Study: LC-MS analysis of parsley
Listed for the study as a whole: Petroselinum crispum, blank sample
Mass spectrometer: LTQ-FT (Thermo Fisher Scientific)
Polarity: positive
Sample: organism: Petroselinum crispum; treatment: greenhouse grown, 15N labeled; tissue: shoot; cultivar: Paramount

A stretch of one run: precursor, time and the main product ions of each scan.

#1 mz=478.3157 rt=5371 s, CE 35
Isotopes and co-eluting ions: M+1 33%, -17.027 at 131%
460.720(100) | 420.452(36) | 272.957(22) | 404.161(17) | 442.688(16) | 254.941(13) | 429.245(12) | 233.141(12) | 238.149(10) | 351.418(9) | 277.158(9) | 421.295(8) | 302.223(8) | 228.068(8) | 199.036(7) | 432.353(7) | 447.509(7) | 408.285(7) | 184.965(7) | 461.521(7) | 369.258(6) | 435.383(6)

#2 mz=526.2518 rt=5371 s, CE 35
508.486(100) | 507.447(100) | 185.201(34) | 186.968(29) | 186.028(19) | 342.078(17) | 347.059(17) | 509.284(15) | 491.159(14) | 437.255(12) | 368.195(12) | 311.072(10) | 237.001(9) | 234.866(9) | 483.210(9) | 366.391(8) | 220.154(8) | 477.341(7) | 355.318(7) | 174.972(6) | 327.111(6) | 354.411(6)

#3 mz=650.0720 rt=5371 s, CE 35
631.453(100) | 561.379(46) | 377.173(32) | 467.369(31) | 592.477(27) | 613.563(26) | 632.244(22) | 492.003(22) | 617.189(22) | 272.074(21) | 443.396(21) | 604.551(21) | 533.373(20) | 605.409(18) | 386.346(17) | 388.149(17) | 633.330(17) | 325.343(17) | 577.364(16) | 369.401(16) | 591.626(15) | 551.444(15)

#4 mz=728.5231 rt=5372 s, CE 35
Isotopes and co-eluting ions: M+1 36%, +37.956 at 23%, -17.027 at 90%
599.482(100) | 711.730(69) | 710.018(35) | 455.432(30) | 710.917(27) | 500.162(27) | 494.531(24) | 513.592(21) | 635.302(21) | 365.449(21) | 407.397(16) | 496.444(15) | 531.224(15) | 668.532(15) | 640.794(15) | 421.168(14) | 687.428(14) | 378.299(14) | 442.436(13) | 528.374(13) | 669.189(12) | 542.091(12)

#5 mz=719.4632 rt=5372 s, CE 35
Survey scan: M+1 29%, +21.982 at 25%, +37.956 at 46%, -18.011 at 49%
631.486(100) | 519.658(88) | 565.206(83) | 659.488(72) | 251.082(69) | 373.053(67) | 701.508(58) | 461.354(49) | 517.468(48) | 529.254(48) | 479.001(47) | 700.771(45) | 411.456(44) | 251.829(44) | 506.996(43) | 365.120(37) | 409.116(37) | 523.621(35) | 696.888(35) | 507.816(33) | 385.141(32) | 665.591(30)

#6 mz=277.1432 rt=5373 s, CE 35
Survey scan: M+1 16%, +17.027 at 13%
82.945(100) | 235.178(77) | 259.104(54) | 203.046(14) | 249.140(11) | 245.096(11) | 223.160(7) | 195.152(6) | 220.884(6) | 120.933(5) | 199.113(4) | 137.154(4) | 130.856(4) | 240.196(3) | 133.125(3) | 219.158(3) | 240.825(3) | 154.892(3) | 158.922(3) | 163.108(3) | 108.977(2) | 230.836(2)

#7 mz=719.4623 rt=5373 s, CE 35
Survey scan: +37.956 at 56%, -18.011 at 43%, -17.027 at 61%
701.385(100) | 700.628(48) | 687.201(35) | 427.398(25) | 406.280(24) | 666.471(24) | 601.508(24) | 534.177(23) | 689.684(23) | 675.456(23) | 605.736(22) | 492.251(20) | 643.578(20) | 370.978(20) | 659.518(19) | 683.617(19) | 489.418(19) | 397.058(18) | 497.433(18) | 615.432(16) | 250.016(16) | 451.249(15)

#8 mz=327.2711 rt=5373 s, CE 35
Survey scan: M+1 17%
311.127(100) | 253.003(19) | 297.291(11) | 250.919(10) | 143.018(9) | 287.687(7) | 283.263(6) | 182.954(5) | 255.061(5) | 197.008(5) | 293.128(4) | 181.032(4) | 265.139(4) | 229.049(4) | 175.033(4) | 241.173(3) | 281.135(3) | 227.106(3) | 215.189(3) | 133.092(3) | 205.085(3) | 311.990(3)

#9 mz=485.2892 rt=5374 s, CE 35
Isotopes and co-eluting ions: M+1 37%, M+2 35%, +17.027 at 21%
466.974(100) | 320.278(88) | 425.190(79) | 353.403(77) | 411.450(64) | 253.032(47) | 237.271(44) | 397.273(41) | 325.345(41) | 311.016(41) | 439.379(36) | 369.341(36) | 193.045(34) | 345.211(34) | 315.130(31) | 462.852(27) | 440.079(27) | 303.063(27) | 337.239(22) | 341.411(22) | 379.372(22) | 317.258(21)

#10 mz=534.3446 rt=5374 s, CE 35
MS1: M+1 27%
516.455(100) | 517.462(62) | 474.579(47) | 415.277(32) | 475.482(23) | 251.994(17) | 277.073(17) | 194.053(16) | 241.230(16) | 476.317(16) | 505.325(15) | 408.717(15) | 460.165(14) | 399.426(14) | 216.193(12) | 353.043(10) | 433.228(10) | 340.825(10) | 248.970(9) | 383.309(9) | 514.525(8) | 466.903(8)

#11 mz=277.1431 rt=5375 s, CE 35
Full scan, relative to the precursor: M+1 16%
235.131(100) | 82.910(77) | 259.140(28) | 195.135(22) | 231.228(14) | 248.120(13) | 217.111(12) | 148.992(11) | 245.128(11) | 122.976(9) | 247.228(9) | 109.050(8) | 205.175(8) | 161.155(8) | 155.187(8) | 133.135(7) | 221.227(7) | 193.193(7) | 249.163(7) | 203.133(6) | 97.023(6) | 181.226(5)

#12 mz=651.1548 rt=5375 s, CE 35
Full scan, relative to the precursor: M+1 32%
271.044(100) | 519.154(62) | 565.024(5) | 433.103(4) | 475.073(3) | 403.155(2) | 501.204(2) | 633.346(2) | 591.064(1)

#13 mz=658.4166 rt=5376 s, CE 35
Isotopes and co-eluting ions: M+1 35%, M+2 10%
461.437(100) | 605.310(62) | 443.436(31) | 640.298(25) | 623.048(20) | 307.330(17) | 229.112(13) | 479.373(12) | 641.425(8) | 373.236(7) | 519.175(5) | 550.853(5) | 241.233(4) | 371.207(3) | 595.081(3) | 600.229(3) | 419.403(3) | 476.929(3) | 242.250(3) | 354.239(3) | 191.049(2) | 418.364(2)

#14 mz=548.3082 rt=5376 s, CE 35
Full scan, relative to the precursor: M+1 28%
443.251(100) | 532.510(53) | 440.998(34) | 441.944(20) | 531.450(19) | 515.295(18) | 533.348(10) | 487.300(9) | 302.100(9) | 488.266(8) | 350.263(7) | 418.230(7) | 360.297(7) | 469.398(7) | 365.177(6) | 240.973(6) | 522.378(6) | 369.056(6) | 408.415(6) | 251.251(6) | 337.310(5) | 491.414(5)

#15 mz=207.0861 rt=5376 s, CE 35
189.108(100) | 151.014(92) | 133.005(53) | 145.074(31) | 146.827(28) | 176.103(25) | 129.008(23) | 88.992(23) | 177.080(12) | 191.926(7) | 165.103(6) | 179.158(6) | 111.052(6) | 68.949(5) | 161.047(4) | 149.103(4) | 175.132(4) | 163.020(3) | 118.987(3) | 171.072(2) | 98.979(2) | 82.954(2)

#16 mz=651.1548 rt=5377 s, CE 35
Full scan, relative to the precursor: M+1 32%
271.029(100) | 519.117(64) | 433.141(5) | 565.040(4) | 632.922(3) | 475.215(3) | 403.316(1) | 501.112(1)

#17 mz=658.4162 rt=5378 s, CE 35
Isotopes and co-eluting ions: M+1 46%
461.382(100) | 605.398(27) | 443.479(10) | 479.500(9) | 641.449(9) | 623.138(6) | 353.218(5) | 639.363(5) | 594.643(5) | 618.419(4) | 473.074(4) | 345.244(3) | 338.264(3) | 640.133(3) | 420.126(3) | 596.743(3) | 513.436(3) | 467.993(3) | 405.354(3) | 312.163(3) | 297.207(3) | 373.393(2)

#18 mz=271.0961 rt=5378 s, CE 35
203.010(100) | 253.033(6) | 152.986(4) | 215.012(4) | 228.941(3) | 243.116(2) | 254.174(2) | 163.090(1)

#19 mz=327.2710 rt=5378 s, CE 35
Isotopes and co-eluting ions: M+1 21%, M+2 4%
311.343(100) | 252.910(30) | 310.702(19) | 250.921(12) | 283.039(12) | 293.110(10) | 255.044(10) | 297.183(9) | 249.241(7) | 312.320(7) | 301.093(5) | 130.984(5) | 271.066(4) | 191.150(4) | 229.118(4) | 175.067(4) | 205.097(4) | 135.074(3) | 211.150(3) | 239.159(3) | 313.060(3) | 270.075(3)

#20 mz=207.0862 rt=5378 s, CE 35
189.062(100) | 150.996(85) | 133.079(44) | 145.057(28) | 129.065(22) | 146.969(21) | 88.967(18) | 176.018(18) | 179.030(12) | 177.020(10) | 110.988(10) | 164.930(6) | 161.012(5) | 149.115(4) | 192.013(4) | 69.013(4) | 163.041(3) | 174.987(3) | 82.938(3) | 119.100(3) | 165.876(3) | 98.878(2)

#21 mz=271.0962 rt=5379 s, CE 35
203.088(100) | 271.094(9) | 253.126(5) | 152.975(4) | 229.128(3) | 243.137(2) | 215.059(2) | 225.026(2) | 163.043(1)

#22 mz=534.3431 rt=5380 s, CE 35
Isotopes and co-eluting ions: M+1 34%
516.433(100) | 348.100(43) | 325.358(23) | 517.245(23) | 460.354(23) | 427.293(21) | 475.147(21) | 324.013(20) | 397.162(18) | 386.319(17) | 414.111(17) | 225.152(16) | 284.056(16) | 504.170(16) | 408.823(16) | 245.142(15) | 369.441(15) | 399.241(15) | 424.441(15) | 436.387(14) | 387.988(12) | 252.924(12)

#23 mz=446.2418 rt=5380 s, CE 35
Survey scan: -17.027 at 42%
428.735(100) | 429.837(28) | 340.310(28) | 338.964(26) | 430.931(25) | 151.065(25) | 387.901(17) | 385.430(13) | 384.453(10) | 328.108(10) | 152.880(10) | 249.272(9) | 255.118(9) | 192.995(8) | 410.397(8) | 375.340(8) | 396.848(7) | 356.129(7) | 329.066(6) | 271.152(6) | 210.951(6) | 313.310(6)

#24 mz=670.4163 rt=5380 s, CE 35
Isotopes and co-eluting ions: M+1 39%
634.888(100) | 473.287(91) | 617.430(68) | 652.495(57) | 490.751(33) | 612.017(33) | 610.423(30) | 526.788(27) | 653.463(25) | 482.282(25) | 390.949(20) | 580.395(19) | 496.977(19) | 386.102(18) | 284.207(18) | 650.961(18) | 271.317(17) | 628.578(17) | 626.304(17) | 331.799(17) | 355.327(16) | 540.593(15)

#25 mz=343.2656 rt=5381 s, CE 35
325.175(100) | 307.327(10) | 314.335(4) | 301.136(4) | 269.190(2) | 255.204(2) | 249.297(2) | 273.167(2) | 298.303(2) | 164.960(2) | 315.394(2) | 245.228(2) | 297.224(2) | 175.204(2) | 123.105(2) | 185.083(2) | 325.970(2) | 283.273(1) | 108.969(1) | 189.151(1) | 192.968(1) | 137.093(1)

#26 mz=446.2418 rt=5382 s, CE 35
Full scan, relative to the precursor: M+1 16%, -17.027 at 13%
428.344(100) | 386.192(34) | 429.395(28) | 430.239(23) | 397.025(21) | 437.022(20) | 317.220(18) | 417.966(17) | 244.844(16) | 357.343(16) | 399.678(15) | 285.135(15) | 410.258(15) | 404.874(15) | 371.377(14) | 337.208(12) | 205.028(11) | 314.223(10) | 364.270(9) | 389.874(8) | 367.327(8) | 152.087(7)

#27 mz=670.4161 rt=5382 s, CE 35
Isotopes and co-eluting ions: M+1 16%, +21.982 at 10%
473.439(100) | 652.038(39) | 572.549(16) | 634.647(15) | 625.009(11) | 565.256(10) | 463.817(10) | 319.000(10) | 566.559(10) | 611.868(8) | 585.148(8) | 379.314(8) | 490.553(8) | 539.402(6) | 627.142(6) | 526.196(6) | 281.034(6) | 589.164(6) | 441.199(6) | 653.517(6) | 652.747(5) | 522.115(5)

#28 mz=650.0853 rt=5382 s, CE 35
631.495(100) | 632.520(71) | 603.482(33) | 537.362(31) | 505.017(30) | 593.441(24) | 451.214(24) | 268.123(23) | 591.512(21) | 589.216(20) | 351.014(20) | 557.716(20) | 436.905(18) | 519.517(18) | 561.364(17) | 571.951(17) | 429.397(15) | 339.122(13) | 432.752(13) | 477.348(13) | 313.347(12) | 283.236(12)

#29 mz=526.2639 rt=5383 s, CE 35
507.453(100) | 508.392(98) | 509.488(48) | 187.094(21) | 407.440(14) | 392.145(10) | 417.391(10) | 327.010(10) | 477.093(8) | 355.302(7) | 184.854(7) | 380.091(7) | 425.085(7) | 358.920(7) | 506.153(7) | 434.518(7) | 463.309(6) | 265.032(6) | 467.521(6) | 441.984(6) | 204.910(6) | 490.368(6)

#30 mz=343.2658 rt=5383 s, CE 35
325.149(100) | 307.252(5) | 122.913(3) | 297.089(3) | 247.186(3) | 249.079(2) | 326.221(2) | 300.836(2) | 175.149(2) | 283.188(2) | 137.148(2) | 299.151(2) | 255.240(2) | 149.046(2) | 109.126(2) | 209.183(2) | 269.289(1) | 151.055(1) | 211.176(1) | 111.078(1) | 259.148(1)

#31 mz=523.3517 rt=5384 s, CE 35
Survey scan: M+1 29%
505.335(100) | 185.084(28) | 183.993(1)

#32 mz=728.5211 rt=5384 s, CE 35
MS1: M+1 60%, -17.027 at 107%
711.160(100) | 599.753(42) | 692.708(40) | 417.007(19) | 482.464(18) | 507.238(17) | 624.673(16) | 513.430(15) | 675.204(13) | 486.350(13) | 531.213(13) | 617.480(11) | 271.940(10) | 547.052(10) | 409.755(10) | 560.003(9) | 668.508(9) | 325.304(9) | 616.866(9) | 454.320(8) | 494.188(8) | 657.198(8)

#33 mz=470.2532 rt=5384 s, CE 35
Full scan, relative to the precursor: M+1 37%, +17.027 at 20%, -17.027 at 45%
452.269(100) | 453.239(30) | 306.007(20) | 315.002(20) | 421.242(19) | 303.163(18) | 375.342(16) | 354.097(15) | 392.379(14) | 409.480(12) | 410.369(12) | 395.232(10) | 438.816(10) | 275.104(10) | 455.203(10) | 213.145(8) | 357.085(8) | 389.159(8) | 151.184(8) | 372.395(7) | 202.915(7) | 235.075(7)

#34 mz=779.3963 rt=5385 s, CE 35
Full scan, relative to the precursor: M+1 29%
761.234(100) | 667.414(68) | 467.393(23) | 529.445(21) | 479.260(21) | 459.227(21) | 665.109(20) | 433.105(20) | 715.403(19) | 481.394(18) | 325.060(14) | 518.535(13) | 719.575(13) | 713.468(13) | 489.458(12) | 741.199(12) | 693.709(12) | 661.423(11) | 515.681(11) | 553.463(11) | 617.535(11) | 659.491(11)

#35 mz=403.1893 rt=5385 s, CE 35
317.145(100) | 303.188(39) | 385.136(24) | 302.157(16) | 375.253(9) | 145.088(9) | 275.339(8) | 331.120(7) | 319.117(6) | 318.119(5) | 305.263(4) | 229.051(3) | 163.125(3) | 253.148(3) | 147.175(3) | 341.387(2) | 173.073(2) | 259.083(2) | 170.951(2) | 271.112(2) | 239.219(2) | 283.229(1)

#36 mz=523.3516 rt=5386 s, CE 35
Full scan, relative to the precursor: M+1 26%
505.445(100) | 184.975(31)

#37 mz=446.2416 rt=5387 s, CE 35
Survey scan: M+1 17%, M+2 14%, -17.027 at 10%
429.180(100) | 431.143(37) | 387.396(26) | 403.290(25) | 389.200(24) | 401.233(20) | 429.959(19) | 406.179(17) | 375.355(14) | 359.124(12) | 355.259(12) | 239.209(12) | 148.018(11) | 384.703(9) | 419.393(9) | 269.317(9) | 313.371(8) | 360.166(7) | 331.071(7) | 383.100(7) | 204.926(6) | 398.135(5)

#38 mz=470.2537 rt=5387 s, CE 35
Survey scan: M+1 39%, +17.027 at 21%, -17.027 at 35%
343.290(100) | 421.055(96) | 381.140(70) | 451.368(65) | 245.122(51) | 349.041(48) | 453.237(40) | 378.267(38) | 439.445(38) | 145.048(35) | 147.142(33) | 423.405(32) | 291.038(30) | 340.344(30) | 386.259(26) | 337.099(25) | 407.124(25) | 326.180(25) | 303.963(23) | 451.974(22) | 222.014(21) | 190.889(21)

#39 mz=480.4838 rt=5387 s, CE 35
421.186(100) | 462.229(46) | 406.282(40) | 412.363(33) | 417.976(33) | 407.050(31) | 423.308(30) | 416.212(27) | 391.717(27) | 445.302(24) | 291.136(24) | 393.200(20) | 435.287(19) | 387.346(19) | 346.057(19) | 350.234(18) | 334.121(17) | 360.360(16) | 263.211(16) | 355.201(15) | 388.430(15) | 224.929(13)

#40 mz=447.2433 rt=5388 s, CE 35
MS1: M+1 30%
429.218(100) | 430.912(31) | 347.407(31) | 307.083(19) | 403.169(17) | 343.189(17) | 385.409(15) | 393.315(13) | 401.168(13) | 405.815(11) | 353.232(10) | 271.328(10) | 355.355(9) | 361.327(9) | 419.313(9) | 340.036(9) | 275.282(9) | 339.325(9) | 363.302(8) | 279.255(8) | 241.260(8) | 239.057(8)

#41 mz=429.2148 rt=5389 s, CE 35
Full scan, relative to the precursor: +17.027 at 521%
411.260(100) | 383.230(34) | 308.761(23) | 287.251(22) | 355.180(22) | 341.282(21) | 393.374(18) | 299.079(16) | 209.078(15) | 237.196(14) | 313.273(13) | 365.062(11) | 387.404(11) | 349.167(10) | 420.230(10) | 263.145(9) | 251.138(9) | 412.144(9) | 409.500(9) | 327.316(9) | 295.361(9) | 133.072(9)

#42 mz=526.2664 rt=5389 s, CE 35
508.371(100) | 507.418(49) | 185.169(23) | 509.326(19) | 407.066(17) | 483.215(13) | 398.404(12) | 186.054(12) | 218.975(8) | 409.303(8) | 453.397(8) | 445.080(7) | 381.305(7) | 241.188(7) | 308.191(7) | 351.277(7) | 494.152(7) | 294.987(6) | 347.323(6) | 210.938(6) | 177.144(6) | 382.997(6)

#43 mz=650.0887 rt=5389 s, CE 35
631.182(100) | 632.314(84) | 491.581(66) | 589.328(61) | 518.999(47) | 391.288(43) | 516.304(41) | 591.379(41) | 606.523(41) | 592.979(41) | 413.451(37) | 317.088(33) | 306.317(33) | 603.430(33) | 323.266(32) | 461.095(32) | 460.045(29) | 586.804(28) | 520.511(28) | 445.263(26) | 542.316(25) | 303.114(24)

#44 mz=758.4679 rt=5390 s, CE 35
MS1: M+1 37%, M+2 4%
461.415(100) | 529.274(56) | 547.208(29) | 443.503(24) | 605.198(20) | 479.320(19) | 511.327(17) | 740.386(15) | 623.219(11) | 307.194(10) | 229.124(8) | 387.254(6) | 492.923(6) | 287.235(6) | 437.416(6) | 749.688(6) | 543.348(5) | 438.314(5) | 457.248(5) | 669.492(4) | 333.365(4) | 427.127(4)

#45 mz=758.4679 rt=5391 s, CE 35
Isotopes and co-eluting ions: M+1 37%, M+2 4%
462.438(100) | 461.484(76) | 530.392(74) | 741.577(47) | 548.001(41) | 485.316(20) | 559.428(20) | 517.892(19) | 437.502(18) | 529.336(17) | 750.265(17) | 596.256(17) | 509.285(17) | 481.419(16) | 554.429(15) | 731.469(15) | 580.385(14) | 447.362(14) | 713.387(13) | 617.445(12) | 624.309(11) | 561.776(11)

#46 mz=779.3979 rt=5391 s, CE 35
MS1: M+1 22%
761.114(100) | 667.656(80) | 507.209(64) | 743.777(44) | 719.302(38) | 319.199(33) | 587.398(33) | 531.541(31) | 561.492(28) | 444.463(28) | 762.868(27) | 603.303(27) | 493.284(25) | 599.715(22) | 601.167(22) | 259.276(22) | 517.293(21) | 734.601(20) | 537.401(20) | 449.361(19) | 463.263(19) | 574.677(18)

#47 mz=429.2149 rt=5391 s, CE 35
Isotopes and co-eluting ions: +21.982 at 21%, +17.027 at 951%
411.249(100) | 341.103(92) | 383.408(35) | 164.982(30) | 393.485(29) | 313.122(27) | 297.253(23) | 371.293(22) | 368.874(20) | 355.144(17) | 382.313(16) | 412.141(16) | 239.009(16) | 331.293(15) | 255.173(15) | 269.000(14) | 365.240(14) | 191.154(12) | 267.231(11) | 387.462(10) | 245.232(10) | 358.305(10)

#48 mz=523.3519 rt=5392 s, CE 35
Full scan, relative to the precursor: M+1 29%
507.442(100) | 185.087(19) | 187.000(12) | 186.033(9) | 351.212(6) | 505.430(5) | 465.410(4) | 508.524(4) | 425.387(4) | 497.407(4) | 353.325(3) | 409.294(3) | 467.437(3) | 451.379(3) | 238.908(3) | 437.371(3) | 220.920(3) | 295.043(2) | 481.253(2) | 283.050(2) | 334.986(2) | 469.099(2)

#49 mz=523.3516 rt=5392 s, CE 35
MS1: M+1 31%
506.500(100) | 184.979(34) | 505.737(30) | 186.090(10) | 338.219(1) | 337.275(1)

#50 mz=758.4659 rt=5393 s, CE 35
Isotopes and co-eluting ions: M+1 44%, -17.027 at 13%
461.364(100) | 529.377(38) | 479.450(23) | 443.242(20) | 605.263(18) | 307.150(18) | 547.281(15) | 740.685(12) | 511.361(10) | 229.126(9) | 656.055(8) | 369.407(8) | 419.515(7) | 623.212(6) | 355.393(6) | 739.895(6) | 429.248(6) | 561.346(5) | 401.293(5) | 233.267(4) | 215.191(4) | 543.579(4)

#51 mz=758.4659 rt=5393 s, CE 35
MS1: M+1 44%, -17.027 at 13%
462.490(100) | 480.364(47) | 461.246(44) | 530.494(44) | 741.602(31) | 529.283(26) | 481.173(22) | 512.360(21) | 444.404(21) | 629.239(16) | 625.077(15) | 606.467(15) | 479.383(15) | 589.753(14) | 369.133(14) | 255.041(13) | 575.617(12) | 417.356(11) | 607.650(10) | 715.145(10) | 548.542(10) | 547.240(9)

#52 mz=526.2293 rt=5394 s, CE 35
508.745(100) | 508.103(87) | 507.370(87) | 490.122(36) | 407.388(31) | 185.094(31) | 187.089(25) | 453.381(24) | 481.294(23) | 466.083(18) | 463.496(18) | 396.163(18) | 495.424(18) | 355.162(16) | 449.382(15) | 389.146(15) | 509.689(14) | 186.241(13) | 327.034(12) | 506.572(11) | 331.048(10) | 160.974(10)

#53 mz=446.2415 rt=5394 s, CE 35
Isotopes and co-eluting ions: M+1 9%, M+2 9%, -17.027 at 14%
430.410(100) | 370.845(38) | 431.127(21) | 334.096(21) | 339.304(18) | 431.919(17) | 416.166(14) | 402.197(13) | 163.179(13) | 349.412(12) | 374.091(11) | 306.113(11) | 146.165(10) | 346.304(10) | 287.300(10) | 389.162(9) | 413.409(9) | 356.285(9) | 332.038(9) | 396.204(8) | 213.140(8) | 231.090(7)

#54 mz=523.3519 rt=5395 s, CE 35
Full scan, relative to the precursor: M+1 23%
506.372(100) | 184.991(28) | 505.462(7) | 186.116(6) | 464.391(1)

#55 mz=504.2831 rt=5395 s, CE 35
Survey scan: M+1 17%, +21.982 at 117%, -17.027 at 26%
397.003(100) | 486.365(66) | 468.787(53) | 487.186(46) | 416.200(12) | 458.221(12) | 250.968(12) | 195.002(11) | 381.445(11) | 411.331(11) | 476.438(10) | 206.920(10) | 235.161(10) | 306.289(9) | 455.345(9) | 343.382(7) | 149.074(7) | 215.183(7) | 217.162(7) | 335.169(6) | 253.126(6) | 325.275(6)

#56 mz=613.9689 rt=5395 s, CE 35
595.414(100) | 596.158(76) | 513.328(51) | 554.681(35) | 483.286(34) | 577.259(31) | 474.688(29) | 351.300(28) | 541.188(28) | 355.309(27) | 519.279(25) | 484.130(24) | 349.098(23) | 311.239(22) | 395.066(21) | 295.105(21) | 539.107(20) | 581.334(19) | 467.528(19) | 558.590(18) | 553.380(18) | 482.380(18)

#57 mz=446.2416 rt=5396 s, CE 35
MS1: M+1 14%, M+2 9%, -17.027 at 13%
430.383(100) | 404.486(75) | 350.371(60) | 303.376(52) | 305.105(47) | 199.080(45) | 389.197(45) | 372.032(40) | 362.986(38) | 402.323(37) | 387.379(35) | 360.251(35) | 406.995(34) | 289.120(32) | 161.199(28) | 319.164(26) | 336.269(25) | 429.487(25) | 312.809(25) | 340.941(24) | 419.514(24) | 355.004(20)

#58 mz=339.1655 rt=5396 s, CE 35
321.290(100) | 320.241(24) | 303.332(20) | 311.046(15) | 281.239(14) | 279.069(11) | 297.270(10) | 261.123(8) | 209.081(7) | 181.132(7) | 240.939(7) | 253.088(6) | 255.159(6) | 304.362(6) | 177.129(5) | 180.111(5) | 149.117(4) | 191.112(4) | 185.142(4) | 157.091(4) | 171.122(4) | 283.126(4)

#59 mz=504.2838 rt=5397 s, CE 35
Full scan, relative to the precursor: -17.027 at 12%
397.148(100) | 486.926(40) | 486.177(15) | 467.814(11) | 468.709(7) | 469.310(6) | 251.146(5) | 458.494(5) | 485.547(5) | 374.395(4) | 441.090(4) | 213.114(4) | 461.330(4) | 430.260(3) | 404.478(3) | 421.183(3) | 444.290(3) | 412.964(3) | 173.166(3) | 437.033(3) | 459.170(3) | 482.348(3)

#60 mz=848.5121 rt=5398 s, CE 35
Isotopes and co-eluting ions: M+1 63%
831.221(100) | 727.099(35) | 373.331(9) | 831.860(5) | 295.029(5) | 804.293(4) | 415.342(3) | 489.425(3) | 611.356(3) | 699.119(3) | 310.952(3) | 463.230(3) | 578.598(3) | 605.793(3) | 683.354(3) | 790.928(2) | 593.281(2) | 416.914(2) | 686.435(2) | 354.894(2) | 401.332(2) | 725.349(2)
